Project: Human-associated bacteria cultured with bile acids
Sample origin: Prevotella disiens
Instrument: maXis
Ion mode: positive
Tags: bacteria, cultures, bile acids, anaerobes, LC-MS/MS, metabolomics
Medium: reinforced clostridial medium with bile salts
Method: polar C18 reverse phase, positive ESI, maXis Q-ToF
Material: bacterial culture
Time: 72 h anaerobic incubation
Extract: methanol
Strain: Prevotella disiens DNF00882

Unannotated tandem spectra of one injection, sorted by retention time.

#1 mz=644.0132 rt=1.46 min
86.0601 Th / 65;
87.1024 Th / 38;
169.0990 Th / 76;
171.0755 Th / 53;
175.1220 Th / 77;
183.0798 Th / 39;
237.0861 Th / 52;
244.1754 Th / 75;
245.1339 Th / 50;
256.1326 Th / 40;
274.1446 Th / 69;
283.7796 Th / 38;
331.1648 Th / 53;
334.0970 Th / 37;
334.1308 Th / 43;
399.1151 Th / 46;
451.9735 Th / 49;
482.0940 Th / 40;
487.2380 Th / 65;
512.1543 Th / 44;
627.3141 Th / 38;
644.0076 Th / 100

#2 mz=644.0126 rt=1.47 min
141.0645 Th / 60;
143.1179 Th / 42;
172.0739 Th / 51;
206.0014 Th / 60;
230.0805 Th / 51;
242.1148 Th / 74;
294.1194 Th / 38;
325.1658 Th / 51;
330.1871 Th / 46;
373.1412 Th / 48;
373.1786 Th / 42;
392.9814 Th / 57;
393.1960 Th / 46;
446.1331 Th / 40;
456.2244 Th / 38;
457.2024 Th / 100;
458.2029 Th / 83;
482.1005 Th / 37;
487.2295 Th / 37;
529.6842 Th / 40;
642.1752 Th / 40;
644.0057 Th / 85

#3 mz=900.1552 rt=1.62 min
116.0705 Th / 30;
117.0753 Th / 4;
136.0756 Th / 23;
137.0752 Th / 2;
147.0444 Th / 4;
262.1077 Th / 7;
279.1339 Th / 100;
280.1346 Th / 15;
281.1399 Th / 2

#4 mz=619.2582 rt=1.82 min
125.9905 Th / 7;
168.0023 Th / 5;
217.0809 Th / 4;
245.0756 Th / 11;
269.9378 Th / 7;
289.9400 Th / 5;
291.9390 Th / 4;
311.9458 Th / 5;
331.9529 Th / 10;
333.9491 Th / 5;
351.9583 Th / 8;
353.9569 Th / 4;
393.9705 Th / 16;
395.9639 Th / 5;
413.9773 Th / 11;
415.9732 Th / 15;
455.9863 Th / 27;
475.9930 Th / 22;
477.9892 Th / 32;
540.0058 Th / 100;
541.0032 Th / 7;
558.0158 Th / 38

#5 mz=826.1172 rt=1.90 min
188.0708 Th / 27;
189.0729 Th / 8;
205.0974 Th / 10;
540.0076 Th / 2;
622.0288 Th / 100;
623.0311 Th / 15

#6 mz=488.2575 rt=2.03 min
116.0716 Th / 34;
127.0862 Th / 35;
129.1013 Th / 25;
146.0622 Th / 21;
169.0953 Th / 22;
171.0734 Th / 23;
194.1170 Th / 40;
212.1284 Th / 55;
213.1264 Th / 64;
214.1201 Th / 19;
230.1399 Th / 100;
231.1461 Th / 22;
239.0945 Th / 20;
241.0823 Th / 18;
245.0803 Th / 19;
309.1789 Th / 35;
312.1617 Th / 21;
339.1586 Th / 31;
400.1759 Th / 21;
404.2274 Th / 32;
452.2386 Th / 44;
453.2495 Th / 17

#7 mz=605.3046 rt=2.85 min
86.0951 Th / 83;
120.0803 Th / 81;
136.0741 Th / 68;
166.0603 Th / 62;
171.1092 Th / 38;
182.1162 Th / 36;
183.1474 Th / 51;
198.1127 Th / 75;
199.1142 Th / 37;
211.1454 Th / 84;
216.1263 Th / 75;
234.1359 Th / 37;
249.1601 Th / 74;
261.1549 Th / 40;
277.1586 Th / 83;
279.1489 Th / 77;
297.1801 Th / 100;
298.1847 Th / 42;
307.1618 Th / 68;
425.2121 Th / 80;
425.7110 Th / 70;
563.2845 Th / 40

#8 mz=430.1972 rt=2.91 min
86.0963 Th / 6;
98.0555 Th / 5;
120.0825 Th / 9;
136.0716 Th / 4;
261.1287 Th / 4;
261.2533 Th / 4;
270.1291 Th / 10;
287.1565 Th / 6;
310.1583 Th / 27;
310.6609 Th / 16;
316.1378 Th / 11;
317.1359 Th / 7;
330.1393 Th / 13;
358.1534 Th / 6;
371.1685 Th / 6;
380.6632 Th / 100;
381.1271 Th / 4;
381.1654 Th / 35;
381.6627 Th / 14;
407.1917 Th / 10;
424.1949 Th / 4;
430.1960 Th / 41

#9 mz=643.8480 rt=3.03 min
86.0962 Th / 19;
120.0823 Th / 9;
148.0615 Th / 10;
199.1069 Th / 27;
227.1018 Th / 48;
234.1353 Th / 9;
242.1528 Th / 14;
245.1144 Th / 87;
307.1658 Th / 16;
325.1731 Th / 10;
326.1720 Th / 14;
342.1818 Th / 25;
343.1877 Th / 17;
344.1824 Th / 100;
345.1812 Th / 13;
455.2596 Th / 28;
456.2675 Th / 13;
555.3354 Th / 14;
556.3319 Th / 10;
583.3209 Th / 76;
584.3311 Th / 32;
585.3290 Th / 9

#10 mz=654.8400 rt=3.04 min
84.0788 Th / 12;
102.0582 Th / 10;
180.1055 Th / 16;
182.1199 Th / 16;
198.1153 Th / 16;
199.1454 Th / 20;
229.1192 Th / 10;
234.1267 Th / 12;
237.1375 Th / 15;
249.1617 Th / 26;
263.1355 Th / 24;
297.1788 Th / 31;
343.1885 Th / 18;
344.1778 Th / 11;
360.1894 Th / 100;
361.1931 Th / 26;
474.7381 Th / 19;
503.0054 Th / 10;
548.7466 Th / 10;
622.0303 Th / 11;
637.3318 Th / 11;
647.3111 Th / 13

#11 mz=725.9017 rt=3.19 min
101.0733 Th / 9;
168.0678 Th / 7;
185.0900 Th / 8;
230.1086 Th / 6;
245.1118 Th / 100;
246.1168 Th / 10;
296.1996 Th / 11;
395.2641 Th / 23;
399.1545 Th / 6;
409.2224 Th / 9;
426.2308 Th / 7;
507.2966 Th / 8;
508.2723 Th / 9;
525.3054 Th / 11;
555.3321 Th / 6;
583.3226 Th / 26;
584.3330 Th / 13;
585.3383 Th / 9;
606.3578 Th / 20;
624.3693 Th / 17;
625.3716 Th / 11;
666.3241 Th / 6

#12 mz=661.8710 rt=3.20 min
86.0974 Th / 9;
208.1100 Th / 5;
217.1328 Th / 6;
227.0988 Th / 6;
242.1560 Th / 7;
245.1129 Th / 100;
246.1165 Th / 17;
297.1857 Th / 13;
298.1763 Th / 9;
345.7106 Th / 8;
358.2083 Th / 6;
380.2609 Th / 5;
395.2672 Th / 5;
397.2417 Th / 20;
455.2732 Th / 9;
473.2993 Th / 6;
496.3128 Th / 35;
497.3134 Th / 6;
498.3383 Th / 5;
583.3250 Th / 22;
584.3187 Th / 18;
598.2937 Th / 7

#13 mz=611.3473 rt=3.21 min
86.0976 Th / 22;
101.0716 Th / 12;
148.0649 Th / 6;
169.1355 Th / 9;
170.1348 Th / 6;
197.1275 Th / 30;
209.0955 Th / 8;
217.1311 Th / 5;
245.1134 Th / 100;
246.1180 Th / 20;
295.1856 Th / 8;
296.1997 Th / 16;
342.1792 Th / 11;
355.1594 Th / 8;
395.2634 Th / 14;
396.2615 Th / 7;
427.2683 Th / 9;
455.2673 Th / 21;
493.3094 Th / 6;
583.3243 Th / 18;
584.3323 Th / 5;
591.2879 Th / 5

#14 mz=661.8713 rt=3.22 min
86.0968 Th / 4;
101.0727 Th / 10;
148.0611 Th / 4;
197.1297 Th / 5;
199.1093 Th / 4;
227.0997 Th / 4;
229.1608 Th / 5;
245.1129 Th / 100;
246.1138 Th / 9;
298.1712 Th / 4;
345.7080 Th / 3;
397.2422 Th / 12;
455.2678 Th / 8;
479.3031 Th / 4;
496.3160 Th / 12;
497.3344 Th / 4;
555.3397 Th / 4;
556.3152 Th / 4;
583.3278 Th / 23;
584.3260 Th / 6;
585.3319 Th / 4;
622.0258 Th / 3

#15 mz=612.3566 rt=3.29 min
120.0794 Th / 26;
171.1470 Th / 42;
197.1341 Th / 25;
199.1062 Th / 43;
199.1453 Th / 89;
209.0931 Th / 23;
227.1006 Th / 60;
229.1193 Th / 29;
245.1150 Th / 100;
298.2113 Th / 32;
314.1873 Th / 21;
342.1795 Th / 50;
344.1799 Th / 72;
358.2193 Th / 27;
395.2708 Th / 30;
427.2856 Th / 23;
455.2739 Th / 45;
472.2908 Th / 58;
492.3213 Th / 22;
583.3289 Th / 71;
584.3276 Th / 33;
585.3151 Th / 46

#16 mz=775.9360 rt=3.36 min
86.0990 Th / 22;
102.0537 Th / 16;
140.0747 Th / 19;
157.0809 Th / 35;
227.1056 Th / 52;
242.1452 Th / 17;
247.1262 Th / 16;
342.1807 Th / 19;
344.1813 Th / 100;
345.1802 Th / 37;
426.2360 Th / 39;
469.2870 Th / 18;
472.3009 Th / 19;
474.2777 Th / 59;
475.2843 Th / 29;
483.2792 Th / 17;
525.3038 Th / 33;
583.3232 Th / 56;
596.3689 Th / 26;
606.3617 Th / 70;
624.3783 Th / 24;
767.6652 Th / 17

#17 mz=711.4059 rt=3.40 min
120.0812 Th / 20;
199.1078 Th / 39;
227.1012 Th / 67;
298.1748 Th / 31;
298.2223 Th / 16;
342.1826 Th / 19;
344.1808 Th / 100;
345.1863 Th / 22;
345.7137 Th / 18;
369.2386 Th / 17;
397.2402 Th / 81;
409.2052 Th / 15;
455.2608 Th / 25;
472.2999 Th / 18;
478.3152 Th / 17;
496.3074 Th / 47;
497.3278 Th / 25;
583.3240 Th / 71;
584.3214 Th / 21;
585.3211 Th / 18;
593.3900 Th / 18;
709.3651 Th / 24

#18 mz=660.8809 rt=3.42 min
84.0460 Th / 16;
199.1070 Th / 42;
227.1029 Th / 51;
229.1207 Th / 19;
231.1063 Th / 11;
242.1507 Th / 15;
247.1290 Th / 11;
282.1955 Th / 13;
296.2036 Th / 32;
326.1702 Th / 18;
342.1777 Th / 16;
344.1812 Th / 100;
345.1803 Th / 12;
346.1852 Th / 19;
355.0430 Th / 14;
367.2786 Th / 17;
373.1726 Th / 13;
395.2689 Th / 27;
413.2595 Th / 11;
455.2676 Th / 12;
538.2958 Th / 17;
583.3307 Th / 38

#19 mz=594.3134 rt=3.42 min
80.9499 Th / 12;
120.0844 Th / 18;
121.0620 Th / 11;
242.1471 Th / 12;
245.1151 Th / 100;
246.1188 Th / 17;
247.1537 Th / 13;
292.1678 Th / 12;
339.2180 Th / 10;
342.1867 Th / 43;
386.9421 Th / 10;
401.2155 Th / 10;
455.2714 Th / 14;
472.2918 Th / 15;
494.3392 Th / 14;
497.1108 Th / 11;
511.9919 Th / 11;
519.4745 Th / 11;
570.2192 Th / 18;
574.5851 Th / 12;
583.3143 Th / 14;
584.3362 Th / 17

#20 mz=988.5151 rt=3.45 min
104.0536 Th / 10;
135.0037 Th / 6;
245.0714 Th / 6;
287.1697 Th / 7;
330.1867 Th / 7;
334.0701 Th / 7;
341.1120 Th / 7;
362.0953 Th / 9;
471.2271 Th / 7;
499.7036 Th / 8;
606.7620 Th / 7;
669.3658 Th / 8;
686.6140 Th / 6;
725.3777 Th / 6;
804.4423 Th / 7;
818.9105 Th / 8;
836.8495 Th / 6;
842.9230 Th / 7;
908.2448 Th / 6;
942.3724 Th / 7;
955.9575 Th / 8;
988.5083 Th / 100

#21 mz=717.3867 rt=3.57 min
147.0839 Th / 14;
169.1359 Th / 31;
245.1140 Th / 100;
292.1342 Th / 12;
310.1434 Th / 24;
374.1675 Th / 13;
381.2166 Th / 22;
391.2414 Th / 12;
398.9417 Th / 12;
409.2091 Th / 64;
455.2624 Th / 17;
457.2354 Th / 12;
472.3028 Th / 19;
480.2827 Th / 18;
508.2758 Th / 64;
583.3193 Th / 35;
587.7989 Th / 12;
590.8781 Th / 15;
607.3364 Th / 12;
608.3540 Th / 14;
634.7450 Th / 12;
679.0254 Th / 14

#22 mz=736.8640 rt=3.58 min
166.1040 Th / 9;
172.1034 Th / 8;
181.1358 Th / 9;
292.1290 Th / 10;
310.1373 Th / 12;
409.2111 Th / 27;
410.2082 Th / 10;
437.2077 Th / 8;
480.2335 Th / 9;
502.1982 Th / 8;
534.0679 Th / 10;
584.7736 Th / 12;
600.3094 Th / 10;
614.3242 Th / 12;
618.6149 Th / 14;
623.3159 Th / 8;
623.8288 Th / 9;
624.3452 Th / 8;
630.3274 Th / 8;
648.1848 Th / 9;
684.3502 Th / 9;
736.8714 Th / 100

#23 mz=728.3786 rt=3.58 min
197.1265 Th / 12;
216.1009 Th / 17;
245.1131 Th / 100;
246.1147 Th / 15;
266.1258 Th / 14;
279.1190 Th / 12;
282.1490 Th / 12;
299.1433 Th / 13;
300.8463 Th / 14;
310.1423 Th / 26;
342.1911 Th / 14;
376.1805 Th / 12;
409.2068 Th / 32;
480.2815 Th / 26;
508.2733 Th / 68;
510.2805 Th / 28;
569.4124 Th / 12;
580.8048 Th / 15;
583.3248 Th / 19;
601.3447 Th / 16;
610.6368 Th / 13;
625.2379 Th / 12

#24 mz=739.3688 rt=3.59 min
169.1366 Th / 8;
371.1121 Th / 5;
381.2088 Th / 12;
409.2086 Th / 6;
465.7236 Th / 10;
508.1837 Th / 5;
508.2700 Th / 8;
600.3121 Th / 6;
602.3367 Th / 11;
614.3124 Th / 11;
615.3174 Th / 6;
630.3271 Th / 7;
630.8305 Th / 5;
672.3408 Th / 7;
674.8395 Th / 7;
714.3515 Th / 5;
714.8450 Th / 10;
736.3638 Th / 100;
736.8605 Th / 84;
737.3666 Th / 23;
737.8666 Th / 11;
739.3779 Th / 36

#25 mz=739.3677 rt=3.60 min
199.1096 Th / 4;
410.2075 Th / 5;
480.2786 Th / 5;
508.2736 Th / 9;
532.2627 Th / 5;
536.2761 Th / 8;
600.3180 Th / 8;
600.8105 Th / 7;
601.3171 Th / 6;
614.3136 Th / 8;
615.3071 Th / 5;
617.3174 Th / 6;
623.8143 Th / 6;
630.3157 Th / 7;
630.8265 Th / 7;
644.0214 Th / 4;
671.8345 Th / 5;
672.3434 Th / 11;
736.3627 Th / 100;
736.8638 Th / 74;
737.3649 Th / 42;
739.3672 Th / 47

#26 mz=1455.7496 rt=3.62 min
138.0544 Th / 7;
189.0778 Th / 5;
575.2202 Th / 7;
583.3100 Th / 6;
608.0234 Th / 6;
644.0133 Th / 7;
755.4068 Th / 5;
776.4897 Th / 5;
891.4896 Th / 6;
1011.2165 Th / 8;
1054.9082 Th / 4;
1079.1293 Th / 5;
1146.0178 Th / 6;
1235.8491 Th / 5;
1245.2002 Th / 6;
1249.4835 Th / 5;
1262.3497 Th / 8;
1317.1196 Th / 6;
1317.5259 Th / 9;
1401.9054 Th / 6;
1407.4187 Th / 7;
1455.7474 Th / 100

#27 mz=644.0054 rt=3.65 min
86.0569 Th / 13;
87.0164 Th / 12;
199.1060 Th / 17;
213.1723 Th / 13;
230.1207 Th / 13;
234.1241 Th / 17;
263.1383 Th / 10;
272.1992 Th / 12;
312.9378 Th / 13;
322.9191 Th / 12;
342.1880 Th / 13;
343.1346 Th / 12;
344.1857 Th / 18;
411.7905 Th / 21;
420.2148 Th / 12;
448.2190 Th / 15;
472.2205 Th / 14;
475.7583 Th / 10;
476.1457 Th / 11;
523.6770 Th / 10;
642.1542 Th / 11;
644.0093 Th / 100

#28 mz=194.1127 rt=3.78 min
76.9265 Th / 5;
77.0410 Th / 9;
85.0283 Th / 7;
89.0054 Th / 8;
95.0519 Th / 9;
96.0659 Th / 7;
107.0484 Th / 80;
107.9300 Th / 6;
122.0829 Th / 7;
135.0435 Th / 100;
136.0435 Th / 11;
137.0719 Th / 6;
139.0844 Th / 6;
140.9503 Th / 7;
148.0740 Th / 7;
151.0885 Th / 6;
154.0727 Th / 5;
154.9480 Th / 8;
180.9101 Th / 6;
190.8667 Th / 9;
190.9654 Th / 6;
194.1128 Th / 5

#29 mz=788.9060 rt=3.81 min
158.9633 Th / 9;
173.1295 Th / 8;
277.9875 Th / 10;
292.1281 Th / 8;
448.8791 Th / 8;
482.7256 Th / 10;
509.2810 Th / 10;
521.9406 Th / 9;
614.3021 Th / 12;
616.7947 Th / 10;
686.5701 Th / 7;
727.8618 Th / 12;
732.3195 Th / 14;
736.3654 Th / 13;
736.8953 Th / 12;
763.8771 Th / 8;
779.4990 Th / 8;
779.8895 Th / 10;
785.8928 Th / 85;
786.4081 Th / 100;
786.9027 Th / 48;
788.8998 Th / 71

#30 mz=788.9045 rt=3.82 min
84.0438 Th / 5;
90.9772 Th / 5;
258.8868 Th / 5;
409.2139 Th / 5;
508.2667 Th / 8;
618.8008 Th / 5;
630.3366 Th / 6;
727.8624 Th / 5;
728.8742 Th / 6;
736.3665 Th / 11;
736.7288 Th / 6;
736.8628 Th / 14;
737.8693 Th / 6;
738.3881 Th / 5;
739.3670 Th / 13;
777.3947 Th / 5;
777.8872 Th / 6;
785.8934 Th / 80;
786.3956 Th / 100;
786.8915 Th / 48;
787.3962 Th / 18;
788.9007 Th / 75
